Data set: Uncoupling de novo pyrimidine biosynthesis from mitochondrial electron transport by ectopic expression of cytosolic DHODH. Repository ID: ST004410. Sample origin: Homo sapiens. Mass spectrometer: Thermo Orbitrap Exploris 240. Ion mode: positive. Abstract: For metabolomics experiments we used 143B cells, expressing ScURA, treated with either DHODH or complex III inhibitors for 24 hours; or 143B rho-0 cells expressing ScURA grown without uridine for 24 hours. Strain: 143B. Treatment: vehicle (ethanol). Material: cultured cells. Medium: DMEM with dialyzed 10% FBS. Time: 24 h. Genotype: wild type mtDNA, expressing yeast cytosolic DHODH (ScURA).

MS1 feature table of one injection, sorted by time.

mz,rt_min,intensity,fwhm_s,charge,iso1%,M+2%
112.087,8.33,7.6e4,40,-,-,-
446.187,8.33,6.6e4,7,-,-,-
209.138,8.33,6.2e4,119,-,-,-
67.566,8.35,5.9e5,4,-,-,-
194.118,8.35,3.3e5,381,-,-,-
205.082,8.35,1.9e5,10,-,-,-
217.107,8.35,1.1e5,238,-,-,-
147.079,8.35,1.0e5,13,-,-,-
225.168,8.35,7.2e4,33,-,-,-
428.276,8.35,6.6e4,26,-,-,-
791.155,8.36,3.6e5,14,-,-,-
755.142,8.36,2.5e5,14,-,-,-
172.116,8.36,2.2e5,45,-,-,-
388.182,8.36,2.0e5,10,-,-,-
212.099,8.38,3.2e5,6,-,-,-
293.098,8.38,1.7e5,6,-,-,-
67.677,8.38,1.4e5,6,-,-,-
776.879,8.38,1.1e5,18,-,-,-
237.196,8.38,9.9e4,53,-,-,-
163.060,8.38,7.1e4,15,-,-,-
190.107,8.39,1.1e6,4,-,-,-
360.150,8.39,2.7e5,20,1,23,-
302.064,8.39,2.4e5,18,-,-,-
300.202,8.39,1.7e5,388,-,-,-
241.031,8.39,1.4e5,11,-,-,-
313.176,8.39,9.6e4,37,-,-,-
331.002,8.39,7.3e4,34,-,-,-
646.046,8.39,7.3e4,25,-,-,-
383.218,8.39,6.3e4,29,-,-,-
258.110,8.41,2.5e5,14,-,-,-
343.124,8.41,2.3e5,15,-,-,-
327.008,8.41,1.6e5,356,-,-,-
325.113,8.41,1.4e5,14,-,-,-
841.451,8.41,1.0e5,5,1,76,-
711.152,8.41,6.3e4,20,-,-,-
134.045,8.42,8.8e5,7,-,-,-
777.341,8.42,2.0e5,7,-,-,-
608.063,8.42,2.0e5,16,-,-,-
152.023,8.42,1.1e5,6,-,-,-
792.158,8.42,1.0e5,17,-,-,-
